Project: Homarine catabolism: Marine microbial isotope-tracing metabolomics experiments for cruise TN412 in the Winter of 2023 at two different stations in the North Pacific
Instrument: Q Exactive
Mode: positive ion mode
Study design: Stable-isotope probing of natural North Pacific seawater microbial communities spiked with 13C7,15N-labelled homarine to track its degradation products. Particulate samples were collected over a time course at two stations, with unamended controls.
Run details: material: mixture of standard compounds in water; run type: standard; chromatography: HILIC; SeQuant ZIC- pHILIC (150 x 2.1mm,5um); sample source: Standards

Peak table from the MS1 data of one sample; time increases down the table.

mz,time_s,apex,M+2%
176.093,1312,4.0e4,-
163.098,1312,3.9e4,-
129.066,1312,3.9e4,-
139.087,1312,3.4e4,-
165.114,1312,3.1e4,-
132.102,1312,2.6e4,-
167.093,1312,2.6e4,-
85.040,1312,2.6e4,-
130.159,1312,2.5e4,-
95.050,1314,3.0e5,-
83.018,1314,3.7e4,-
102.022,1316,2.3e5,-
74.061,1317,2.3e5,-
94.546,1317,9.0e4,-
73.077,1318,2.0e5,-
85.077,1318,1.7e5,-
101.071,1318,1.1e5,-
87.092,1318,6.8e4,-
119.082,1320,2.9e4,-
149.060,1320,2.6e4,-
226.180,1321,2.5e4,-
79.018,1322,2.9e4,-
94.546,1323,7.6e4,-
114.119,1323,3.1e4,-
140.004,1324,1.9e5,-
120.024,1324,3.2e4,-
122.007,1325,2.3e5,-
115.956,1328,2.8e4,-
140.004,1328,2.0e5,-
94.546,1331,8.8e4,-
142.004,1331,2.9e4,-
115.050,1335,2.9e4,-
128.954,1336,1.0e5,-
99.067,1336,3.3e4,-
100.087,1336,3.1e4,-
60.045,1346,2.9e5,-
135.067,1346,2.7e4,-
124.051,1350,3.5e4,-
140.004,1354,1.8e5,-
122.007,1355,2.1e5,-
94.546,1358,7.7e4,-
104.071,1363,2.7e5,-
134.071,1363,2.6e4,-
98.072,1364,2.9e5,-
74.061,1364,2.2e5,-
85.077,1364,1.5e5,-
118.035,1365,2.4e5,-
128.954,1367,1.3e5,-
87.092,1369,5.8e4,-
100.087,1369,2.8e4,-
88.024,1370,2.6e4,-
140.082,1371,6.2e4,-
119.082,1371,4.4e4,-
242.020,1371,2.6e4,-
118.035,1373,2.8e5,-
94.547,1374,8.8e4,-
103.087,1374,8.4e4,-
98.978,1374,2.6e4,-
104.908,1375,3.5e4,-
136.022,1376,7.1e4,-
88.024,1379,2.6e4,-
83.038,1381,7.7e4,-
184.029,1382,3.4e4,-
126.041,1384,8.3e4,-
71.030,1385,3.8e4,-
60.065,1386,5.2e4,-
88.024,1387,3.1e4,-
94.546,1388,9.9e4,-
496.918,1388,3.1e4,-
308.991,1388,2.6e4,-
241.019,1390,9.8e4,-
156.983,1390,6.3e4,-
120.024,1390,4.8e4,-
75.056,1391,2.8e5,-
226.021,1391,7.1e4,-
116.002,1392,2.6e5,-
103.051,1392,5.5e4,-
200.042,1392,5.5e4,-
140.004,1393,2.9e5,-
239.021,1393,2.1e5,-
414.981,1393,3.9e4,-
143.030,1394,2.6e5,-
240.998,1394,8.8e4,-
240.022,1394,8.2e4,-
94.547,1394,6.6e4,-
396.970,1394,3.1e4,-
100.087,1394,3.1e4,-
172.946,1394,3.0e4,-
415.982,1394,2.7e4,-
313.000,1394,2.0e5,-
231.983,1394,1.4e5,-
269.011,1394,1.3e5,-
314.998,1394,6.1e4,-
157.980,1395,8.0e4,-
83.038,1395,6.8e4,-
88.024,1395,4.3e4,-
502.915,1395,2.6e4,-
94.546,1396,1.1e5,-
96.053,1396,3.9e4,-
92.043,1396,2.5e4,-
216.006,1398,1.4e5,-
168.044,1398,9.9e4,-
141.005,1398,7.4e4,-
203.007,1398,2.8e4,-
247.961,1398,2.8e4,-
225.021,1399,2.9e5,-
132.966,1399,2.4e5,-
171.959,1399,6.7e4,-
314.002,1399,6.4e4,-
191.957,1399,5.6e4,-
192.954,1399,5.5e4,-
247.983,1399,2.6e4,-
498.951,1399,2.6e4,-
501.914,1400,3.4e4,-
270.012,1401,4.1e4,-
116.002,1402,2.7e5,-
83.038,1402,9.4e4,-
271.008,1402,4.9e4,-
87.092,1403,9.4e4,-
227.018,1403,7.6e4,-
142.002,1403,6.7e4,-
127.017,1403,3.1e4,-
128.954,1406,1.8e5,-
62.982,1406,7.2e4,-
123.117,1406,2.5e4,-
305.962,1406,2.5e4,-
116.002,1407,2.7e5,-
79.018,1407,5.4e4,-
99.971,1407,4.5e4,-
224.037,1407,2.6e4,-
218.003,1408,5.8e4,-
143.055,1409,4.4e4,-
80.035,1409,2.8e4,-
92.037,1410,4.1e4,-
140.082,1411,8.9e4,-
71.030,1411,5.6e4,-
132.966,1412,2.5e5,-
136.000,1412,4.6e4,-
167.047,1413,7.5e4,-
126.021,1413,2.6e4,-
112.062,1414,1.2e5,-
217.006,1414,4.4e4,-
86.080,1414,3.4e4,-
212.074,1415,2.7e5,-
182.024,1415,8.4e4,-
143.040,1415,7.4e4,-
159.022,1415,3.5e4,-
319.114,1415,3.5e4,-
201.021,1415,3.4e4,-
178.023,1415,3.1e4,-
257.962,1415,2.7e4,-
175.990,1415,2.6e4,-
83.038,1416,9.5e4,-
120.056,1417,3.4e4,-
304.248,1417,2.6e4,-
116.989,1418,1.6e5,-
120.024,1420,6.4e4,-
203.994,1420,3.0e4,-
102.013,1420,3.3e4,-
284.988,1422,5.8e4,-
116.017,1423,3.1e4,-
114.956,1424,2.2e5,-
98.978,1424,4.2e4,-
116.953,1424,3.9e4,-
88.024,1425,4.9e4,-
228.069,1428,2.2e5,-
176.026,1428,9.9e4,-
83.018,1428,6.2e4,-
213.278,1428,3.1e4,-
301.952,1428,2.9e4,-
83.536,1429,1.2e5,-
83.038,1429,1.1e5,-
334.090,1430,3.4e4,-
125.096,1430,2.6e4,-
217.982,1432,2.6e4,-
83.039,1433,8.3e4,-
213.078,1433,3.4e4,-
72.069,1433,2.6e4,-
98.991,1434,4.1e4,-
232.114,1434,3.2e4,-
92.043,1434,2.8e4,-
185.117,1434,2.6e4,-
115.956,1435,3.9e4,-
70.013,1435,3.5e4,-
296.046,1435,2.9e4,-
215.972,1435,2.7e4,-
88.024,1435,5.8e4,-
89.072,1436,7.6e4,-
156.077,1436,4.8e4,-
501.914,1436,3.4e4,-
126.103,1437,1.6e5,-
208.967,1437,5.5e4,-
127.075,1437,3.6e4,-
112.087,1438,1.3e5,-
128.118,1438,9.4e4,-
179.093,1438,6.4e4,-
199.181,1438,3.5e4,-
144.052,1438,3.0e4,-
98.978,1440,2.9e4,-
83.039,1441,5.6e4,-
124.097,1441,3.2e4,-
71.061,1441,3.0e4,-
140.004,1442,2.2e5,-
83.038,1442,1.0e5,-
88.024,1442,5.9e4,-
124.004,1442,5.4e4,-
70.013,1442,3.8e4,-
214.255,1442,3.0e4,-
142.035,1442,2.9e4,-
99.988,1442,2.8e4,-
100.064,1443,3.6e4,-
177.026,1443,3.3e4,-
116.002,1444,3.0e5,-
181.122,1444,3.0e4,-
111.092,1445,1.9e5,-
137.082,1445,9.4e4,-
94.546,1445,9.0e4,-
86.084,1445,8.6e4,-
142.098,1445,8.4e4,-
90.056,1445,6.7e4,-
99.092,1445,4.3e4,-
202.005,1445,3.5e4,-
68.050,1445,3.1e4,-
88.024,1446,7.6e4,-
151.098,1446,5.4e4,-
192.990,1446,4.4e4,-
73.077,1446,1.4e5,-
69.045,1446,1.0e5,-
127.050,1446,3.1e4,-
99.056,1448,1.9e5,-
111.056,1448,1.0e5,-
126.066,1448,8.6e4,-
128.954,1448,1.5e5,-
138.066,1448,7.8e4,-
150.977,1448,4.1e4,-
149.082,1449,3.0e4,-
190.957,1450,2.0e5,-
149.060,1450,3.1e4,-
83.038,1451,1.1e5,-
70.066,1451,8.8e4,-
127.075,1451,3.6e4,-
94.546,1452,8.0e4,-
88.024,1452,7.2e4,-
136.000,1452,6.1e4,-
118.986,1452,4.6e4,-
165.051,1452,4.1e4,-
155.093,1452,3.1e4,-
159.027,1452,2.6e4,-
116.989,1453,1.5e5,-
99.532,1453,1.4e5,-
135.102,1453,4.6e4,-
196.961,1453,3.8e4,-
152.128,1453,2.7e4,-
114.067,1454,1.2e5,-
80.035,1454,6.0e4,-
98.978,1454,5.6e4,-
154.098,1454,3.8e4,-
216.969,1454,3.4e4,-
81.071,1454,2.5e4,-
103.051,1455,9.3e4,-
91.051,1455,4.2e4,-
206.934,1456,4.7e4,-
123.055,1456,4.1e4,-
232.984,1456,3.9e4,-
99.045,1456,3.4e4,-
126.092,1456,2.8e4,-
114.956,1457,2.3e5,-
219.048,1457,1.1e5,-
120.033,1457,1.0e5,-
136.022,1457,8.4e4,-
127.075,1457,3.7e4,-
153.010,1457,3.7e4,-
305.962,1457,3.5e4,-
261.972,1457,2.8e4,-
247.983,1457,2.6e4,-
140.004,1458,2.5e5,-
94.547,1458,5.8e4,-
188.923,1458,5.6e4,-
190.108,1458,4.2e4,-
98.991,1458,3.6e4,-
98.978,1458,3.5e4,-
328.978,1458,3.2e4,-
229.073,1458,3.1e4,-
172.116,1458,3.0e4,-
87.092,1459,2.8e5,-
126.103,1459,2.5e5,-
128.118,1459,1.3e5,-
130.098,1459,9.0e4,-
137.082,1459,8.7e4,-
142.098,1459,8.0e4,-
136.997,1459,7.6e4,-
109.076,1459,6.5e4,-
177.026,1459,3.1e4,-
392.288,1459,2.8e4,-
99.075,1459,2.7e4,-
141.077,1459,2.7e4,-
118.050,1459,2.6e4,-
165.113,1460,3.5e4,-
230.949,1460,3.1e4,-
133.061,1460,3.0e4,-
154.098,1460,2.7e4,-
136.971,1460,2.6e4,-
183.102,1460,2.5e4,-
113.071,1460,2.3e5,-
159.030,1460,1.7e5,-
216.095,1460,1.6e5,-
236.113,1460,7.4e4,-
214.936,1461,3.1e4,-
199.181,1461,2.6e4,-
134.964,1462,5.6e4,-
257.962,1463,2.7e4,-
217.180,1463,2.5e4,-
93.022,1465,2.0e5,-
213.939,1465,2.9e4,-
86.061,1466,1.8e5,-
102.055,1466,7.6e4,-
92.043,1466,3.1e4,-
119.082,1467,2.9e5,-
127.076,1467,4.6e4,-
112.076,1467,2.6e4,-
233.112,1468,1.6e5,-
94.546,1468,8.3e4,-
88.024,1468,6.9e4,-
142.996,1468,6.1e4,-
80.050,1468,4.8e4,-
149.082,1469,2.9e4,-
84.056,1471,2.4e5,-
120.973,1471,2.2e5,-
71.061,1471,2.6e4,-
128.954,1471,2.8e5,-
85.040,1471,5.1e4,-
319.114,1471,2.7e4,-
322.900,1471,2.7e4,-
99.532,1472,1.3e5,-
185.154,1473,2.7e4,-
123.117,1473,2.7e4,-
185.117,1473,2.5e4,-
139.075,1473,2.5e4,-
245.096,1474,6.6e4,-
304.248,1474,3.0e4,-
93.022,1475,2.1e5,-
142.004,1475,5.9e4,-
73.065,1475,5.7e4,-
84.045,1475,5.5e4,-
100.051,1475,4.9e4,-
61.049,1476,9.5e4,-
215.164,1476,6.3e4,-
143.107,1476,4.8e4,-
123.056,1478,4.7e4,-
79.022,1478,3.3e4,-
87.092,1479,2.1e5,-
83.038,1479,1.2e5,-
128.118,1479,8.3e4,-
88.024,1480,8.2e4,-
113.096,1480,3.2e4,-
158.093,1480,3.0e4,-
116.017,1480,2.8e4,-
214.255,1481,2.6e4,-
116.071,1482,7.1e4,-
129.091,1482,5.2e4,-
127.075,1482,4.5e4,-
113.071,1482,2.2e5,-
98.991,1482,9.9e4,-
120.024,1482,5.4e4,-
304.923,1482,3.0e4,-
85.065,1482,2.6e4,-
271.008,1482,2.5e4,-
228.105,1482,2.5e4,-
286.925,1483,3.4e4,-
228.935,1483,2.6e4,-
141.066,1484,2.9e4,-
83.039,1485,6.4e4,-
122.970,1485,5.8e4,-
227.938,1486,2.7e4,-
88.024,1487,6.5e4,-
416.871,1487,3.4e4,-
236.897,1488,3.9e4,-
358.880,1488,3.7e4,-
185.117,1488,2.8e4,-
91.543,1489,1.9e5,-
83.038,1489,1.1e5,-
71.030,1489,1.1e5,-
102.055,1489,8.1e4,-
127.075,1489,4.2e4,-
252.931,1489,3.3e4,-
217.089,1490,1.7e5,-
125.986,1490,2.5e4,-
140.082,1492,2.1e5,-
126.103,1492,1.9e5,-
124.087,1492,1.7e5,-
102.092,1492,1.2e5,-
94.546,1492,8.0e4,-
142.098,1492,6.6e4,-
104.090,1492,3.0e4,-
88.076,1493,2.8e5,-
87.056,1493,2.0e5,-
76.040,1493,1.8e5,-
117.066,1493,1.0e5,-
90.056,1493,7.3e4,-
128.118,1493,7.2e4,-
100.087,1493,5.3e4,-
303.926,1493,4.1e4,-
143.082,1493,3.4e4,-
129.128,1493,3.2e4,-
71.061,1493,2.6e4,-
228.233,1493,2.9e4,-
82.978,1493,2.9e4,-
261.946,1493,2.6e4,-
183.102,1493,2.6e4,-
143.049,1494,3.0e5,-
